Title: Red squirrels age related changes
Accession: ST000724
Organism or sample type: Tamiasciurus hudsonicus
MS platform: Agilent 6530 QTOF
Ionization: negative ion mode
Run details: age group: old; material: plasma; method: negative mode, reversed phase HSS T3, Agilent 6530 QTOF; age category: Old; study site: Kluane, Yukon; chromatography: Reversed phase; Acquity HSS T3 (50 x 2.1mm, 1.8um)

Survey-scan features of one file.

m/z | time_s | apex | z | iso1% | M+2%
401.252 | 1317 | 3.7e3 | 1 | 20 | -
606.303 | 1317 | 2.9e3 | 1 | 42 | -
467.306 | 1317 | 4.3e3 | 1 | 40 | -
476.307 | 1317 | 4.2e3 | - | - | -
497.295 | 1317 | 3.2e3 | - | - | -
580.360 | 1317 | 2.7e3 | - | - | -
381.258 | 1317 | 1.8e3 | - | - | -
293.213 | 1318 | 7.0e3 | 1 | 23 | -
433.294 | 1318 | 5.9e3 | 1 | 27 | -
174.955 | 1318 | 3.9e3 | - | - | -
269.212 | 1318 | 3.3e3 | 1 | 15 | -
134.893 | 1318 | 3.2e3 | - | - | -
363.217 | 1318 | 1.8e3 | - | - | -
463.302 | 1318 | 1.7e3 | - | - | -
489.308 | 1319 | 4.0e3 | 1 | 34 | -
451.306 | 1319 | 2.3e3 | - | - | -
321.241 | 1319 | 2.2e3 | - | - | -
132.939 | 1319 | 1.9e3 | - | - | -
816.565 | 1319 | 5.0e3 | - | - | -
768.293 | 1319 | 2.0e3 | 1 | 36 | -
636.262 | 1320 | 9.9e3 | 1 | 42 | 15
700.305 | 1320 | 7.2e3 | 1 | 32 | 10
622.290 | 1320 | 7.1e3 | 1 | 36 | 39
694.287 | 1320 | 3.2e3 | 1 | 39 | -
712.261 | 1320 | 2.3e3 | - | - | -
449.292 | 1320 | 2.2e3 | - | - | -
650.277 | 1320 | 1.0e4 | 1 | 39 | -
504.309 | 1320 | 6.6e3 | 1 | 33 | -
447.311 | 1320 | 2.8e3 | - | - | -
257.212 | 1320 | 2.0e3 | - | - | -
383.225 | 1321 | 1.0e4 | 1 | 24 | -
337.237 | 1322 | 8.5e3 | 1 | 20 | -
317.212 | 1322 | 5.2e3 | - | - | -
325.237 | 1322 | 4.3e3 | 1 | 26 | -
378.271 | 1322 | 4.0e3 | - | - | -
173.926 | 1322 | 3.5e3 | - | - | -
129.936 | 1322 | 3.0e3 | - | - | -
119.908 | 1322 | 2.0e3 | - | - | -
132.868 | 1322 | 1.8e3 | - | - | -
380.258 | 1322 | 1.1e4 | 1 | 38 | 7
656.319 | 1322 | 9.6e3 | 1 | 41 | 14
544.268 | 1322 | 7.3e3 | 1 | 32 | -
957.596 | 1322 | 5.2e3 | 1 | 53 | -
594.305 | 1322 | 4.7e3 | 1 | 40 | -
660.263 | 1322 | 3.1e3 | 1 | 48 | -
674.277 | 1322 | 3.0e3 | 1 | 51 | -
953.564 | 1322 | 2.7e3 | - | - | -
576.206 | 1322 | 2.7e3 | 1 | 40 | -
314.119 | 1322 | 2.1e3 | - | - | -
534.239 | 1322 | 2.1e3 | - | - | -
598.248 | 1322 | 1.8e3 | - | - | -
144.923 | 1323 | 9.3e3 | 1 | 19 | 14
646.289 | 1323 | 2.7e3 | - | - | -
163.897 | 1323 | 2.7e3 | - | - | -
602.302 | 1323 | 2.1e3 | - | - | -
724.304 | 1323 | 2.0e3 | 1 | 47 | -
967.004 | 1323 | 1.9e3 | - | - | -
662.294 | 1323 | 1.9e3 | - | - | -
460.364 | 1323 | 7.3e3 | - | - | -
450.334 | 1323 | 5.5e3 | - | - | -
591.346 | 1323 | 3.9e3 | - | - | -
438.264 | 1323 | 2.2e3 | - | - | -
452.330 | 1323 | 2.0e3 | - | - | -
498.322 | 1323 | 2.0e3 | - | - | -
485.276 | 1323 | 1.9e3 | - | - | -
215.033 | 1323 | 1.9e3 | - | - | -
981.597 | 1323 | 1.8e3 | 1 | 67 | -
583.324 | 1324 | 5.4e3 | - | - | -
568.272 | 1324 | 3.8e3 | - | - | -
134.893 | 1324 | 3.3e3 | 1 | 16 | 52
467.311 | 1324 | 2.7e3 | - | - | -
373.095 | 1324 | 2.3e3 | - | - | -
485.283 | 1324 | 1.8e3 | - | - | -
600.209 | 1324 | 1.6e3 | - | - | -
552.324 | 1324 | 4.7e3 | - | - | -
407.288 | 1324 | 4.0e3 | 1 | 30 | -
582.267 | 1324 | 3.1e3 | - | - | -
678.238 | 1324 | 2.8e3 | 1 | 54 | -
132.941 | 1324 | 1.8e3 | - | - | -
279.163 | 1324 | 1.6e3 | - | - | -
321.175 | 1325 | 1.2e4 | 1 | 20 | -
131.944 | 1325 | 4.5e3 | - | - | -
329.175 | 1325 | 2.0e3 | - | - | -
309.175 | 1325 | 1.7e3 | - | - | -
311.170 | 1325 | 7.0e3 | 1 | 30 | -
861.550 | 1325 | 6.8e3 | - | - | -
469.318 | 1325 | 5.7e3 | 1 | 32 | -
271.228 | 1325 | 4.2e3 | - | - | -
856.567 | 1325 | 3.2e3 | - | - | -
540.331 | 1325 | 2.4e3 | - | - | -
288.621 | 1325 | 2.1e3 | 2 | 37 | -
393.181 | 1325 | 1.9e3 | - | - | -
854.551 | 1326 | 4.6e3 | - | - | -
333.220 | 1326 | 2.5e3 | - | - | -
357.264 | 1326 | 2.1e3 | 1 | 28 | -
622.291 | 1326 | 5.7e3 | - | - | -
486.344 | 1326 | 3.5e3 | - | - | -
624.288 | 1326 | 2.2e3 | - | - | -
435.310 | 1326 | 2.2e3 | - | - | -
467.321 | 1326 | 1.9e3 | - | - | -
